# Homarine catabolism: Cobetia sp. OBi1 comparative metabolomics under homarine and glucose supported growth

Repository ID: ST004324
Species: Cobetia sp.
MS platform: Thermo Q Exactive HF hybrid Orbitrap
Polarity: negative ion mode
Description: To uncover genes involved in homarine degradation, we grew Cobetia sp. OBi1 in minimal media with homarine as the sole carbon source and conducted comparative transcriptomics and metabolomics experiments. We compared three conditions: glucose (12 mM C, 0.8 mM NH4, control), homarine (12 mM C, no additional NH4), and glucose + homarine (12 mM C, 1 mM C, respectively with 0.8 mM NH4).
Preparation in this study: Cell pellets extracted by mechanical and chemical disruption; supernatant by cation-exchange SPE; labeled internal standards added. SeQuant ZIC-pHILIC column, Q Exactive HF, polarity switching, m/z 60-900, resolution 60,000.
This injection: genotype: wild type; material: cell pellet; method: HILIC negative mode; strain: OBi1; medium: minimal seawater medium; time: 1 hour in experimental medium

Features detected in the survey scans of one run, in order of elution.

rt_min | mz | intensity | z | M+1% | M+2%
4.38 | 212.017 | 5.0e4 | - | - | -
4.38 | 257.936 | 4.4e4 | - | - | -
4.38 | 61.009 | 3.5e4 | - | - | -
4.38 | 326.188 | 3.3e4 | - | - | -
4.38 | 157.086 | 2.9e4 | - | - | -
4.40 | 261.096 | 2.1e5 | - | - | -
4.40 | 335.074 | 3.1e4 | - | - | -
4.41 | 178.081 | 2.4e5 | - | - | -
4.43 | 211.276 | 3.1e4 | - | - | -
4.44 | 61.001 | 2.5e5 | - | - | -
4.44 | 61.006 | 3.4e4 | - | - | -
4.46 | 116.933 | 2.7e5 | - | - | -
4.46 | 61.036 | 6.2e4 | - | - | -
4.49 | 171.067 | 9.6e4 | - | - | -
4.49 | 136.102 | 3.6e4 | - | - | -
4.51 | 227.074 | 4.7e4 | - | - | -
4.51 | 95.984 | 3.0e4 | - | - | -
4.52 | 248.582 | 3.5e4 | - | - | -
4.54 | 334.071 | 2.2e5 | - | - | -
4.54 | 61.017 | 7.9e4 | - | - | -
4.54 | 111.023 | 6.2e4 | - | - | -
4.54 | 61.026 | 5.7e4 | - | - | -
4.54 | 107.037 | 3.5e4 | - | - | -
4.54 | 293.057 | 3.5e4 | - | - | -
4.56 | 265.157 | 3.8e4 | - | - | -
4.56 | 94.962 | 3.8e4 | - | - | -
4.56 | 332.062 | 3.1e4 | - | - | -
4.57 | 181.096 | 5.6e4 | - | - | -
4.61 | 145.051 | 2.2e5 | - | - | -
4.61 | 133.051 | 2.0e5 | - | - | -
4.61 | 121.051 | 1.9e5 | - | - | -
4.61 | 105.045 | 1.7e5 | - | - | -
4.61 | 163.062 | 1.6e5 | - | - | -
4.61 | 135.097 | 1.6e5 | - | - | -
4.61 | 130.040 | 1.4e5 | - | - | -
4.61 | 171.067 | 1.1e5 | - | - | -
4.61 | 150.066 | 1.0e5 | - | - | -
4.61 | 131.035 | 9.7e4 | - | - | -
4.61 | 122.035 | 8.8e4 | - | - | -
4.61 | 134.071 | 8.2e4 | - | - | -
